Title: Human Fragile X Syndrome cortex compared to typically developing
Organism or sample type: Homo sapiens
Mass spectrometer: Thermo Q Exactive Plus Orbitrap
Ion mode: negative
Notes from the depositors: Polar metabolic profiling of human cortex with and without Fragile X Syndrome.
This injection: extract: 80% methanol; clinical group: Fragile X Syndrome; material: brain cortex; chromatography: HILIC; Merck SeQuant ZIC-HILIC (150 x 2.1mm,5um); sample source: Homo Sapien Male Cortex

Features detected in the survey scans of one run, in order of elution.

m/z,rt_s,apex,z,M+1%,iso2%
394.846,596,7.8e4,-,-,-
615.923,596,4.4e4,-,-,-
349.022,596,3.5e4,-,-,-
395.130,596,3.4e4,-,-,-
496.933,596,3.4e4,-,-,-
125.023,598,2.2e5,-,-,-
133.008,598,1.6e5,-,-,-
296.870,598,1.6e5,-,-,-
199.001,598,1.6e5,-,-,-
171.006,598,9.1e4,-,-,-
176.927,598,8.6e4,-,-,-
312.172,598,7.9e4,-,-,-
133.020,598,6.1e4,-,-,-
163.024,598,5.8e4,-,-,-
297.019,598,5.1e4,-,-,-
133.063,598,4.1e4,-,-,-
403.999,598,3.7e4,-,-,-
434.865,598,3.6e4,-,-,-
220.178,598,3.6e4,-,-,-
438.983,598,3.4e4,-,-,-
144.110,598,3.2e4,-,-,-
591.977,598,3.2e4,-,-,-
237.902,598,9.9e4,-,-,-
494.001,598,9.4e4,-,-,-
238.907,598,4.9e4,-,-,-
396.023,598,4.4e4,-,-,-
315.958,598,4.1e4,-,-,-
434.852,598,4.0e4,-,-,-
613.961,598,3.6e4,-,-,-
625.934,598,3.6e4,-,-,-
147.029,599,2.3e5,-,-,-
71.012,599,2.0e5,-,-,-
357.000,599,2.0e5,-,-,-
129.091,599,1.9e5,-,-,-
398.956,599,1.6e5,1,13,-
535.038,599,1.5e5,1,18,-
193.035,599,1.1e5,-,-,-
189.003,599,1.0e5,-,-,-
175.024,599,9.0e4,-,-,-
74.992,599,8.4e4,-,-,-
324.160,599,6.3e4,-,-,-
287.029,599,6.1e4,-,-,-
139.006,599,5.3e4,-,-,-
446.977,599,4.6e4,-,-,-
110.999,599,4.6e4,-,-,-
148.043,599,4.3e4,-,-,-
97.149,599,4.1e4,-,-,-
356.862,599,4.0e4,-,-,-
695.077,599,3.9e4,-,-,-
189.131,599,3.6e4,-,-,-
96.978,599,3.4e4,-,-,-
263.017,599,3.1e4,-,-,-
402.995,599,3.1e5,-,-,-
661.074,599,1.4e5,1,27,-
255.913,599,1.2e5,-,-,-
265.148,600,1.5e5,-,-,-
256.910,600,1.1e5,-,-,-
369.977,600,1.0e5,-,-,-
263.476,600,7.5e4,-,-,-
202.942,600,7.4e4,-,-,-
238.899,600,6.5e4,-,-,-
256.917,600,5.8e4,-,-,-
312.464,600,4.2e4,-,-,-
399.041,600,4.0e4,-,-,-
360.994,600,3.9e4,-,-,-
294.881,600,3.4e4,-,-,-
164.115,600,3.3e4,-,-,-
339.200,601,1.7e5,1,23,-
316.954,601,1.2e5,-,-,-
379.069,601,8.5e4,-,-,-
315.880,601,3.5e4,-,-,-
521.107,601,3.1e4,-,-,-
175.946,602,1.9e5,-,-,-
179.046,602,1.9e5,-,-,-
297.153,602,1.8e5,-,-,-
226.996,602,1.7e5,-,-,-
96.008,602,1.6e5,-,-,-
156.935,602,1.2e5,-,-,-
113.023,602,9.4e4,-,-,-
397.080,602,8.7e4,1,23,-
329.022,602,7.4e4,-,-,-
473.068,602,7.4e4,-,-,-
143.034,602,7.0e4,-,-,-
472.072,602,5.3e4,-,-,-
279.567,602,5.3e4,-,-,-
273.038,602,5.1e4,-,-,-
145.086,602,5.0e4,-,-,-
378.956,602,5.0e4,-,-,-
250.039,602,4.3e4,-,-,-
115.910,602,4.0e4,-,-,-
404.054,602,3.8e4,-,-,-
429.944,602,3.4e4,-,-,-
396.083,602,3.4e4,-,-,-
435.119,602,3.2e4,-,-,-
276.084,602,3.1e4,-,-,-
284.023,602,2.6e5,-,-,-
362.996,602,1.9e5,-,-,-
593.124,602,1.1e5,-,-,-
260.125,602,6.1e4,-,-,-
367.010,602,5.8e4,-,-,-
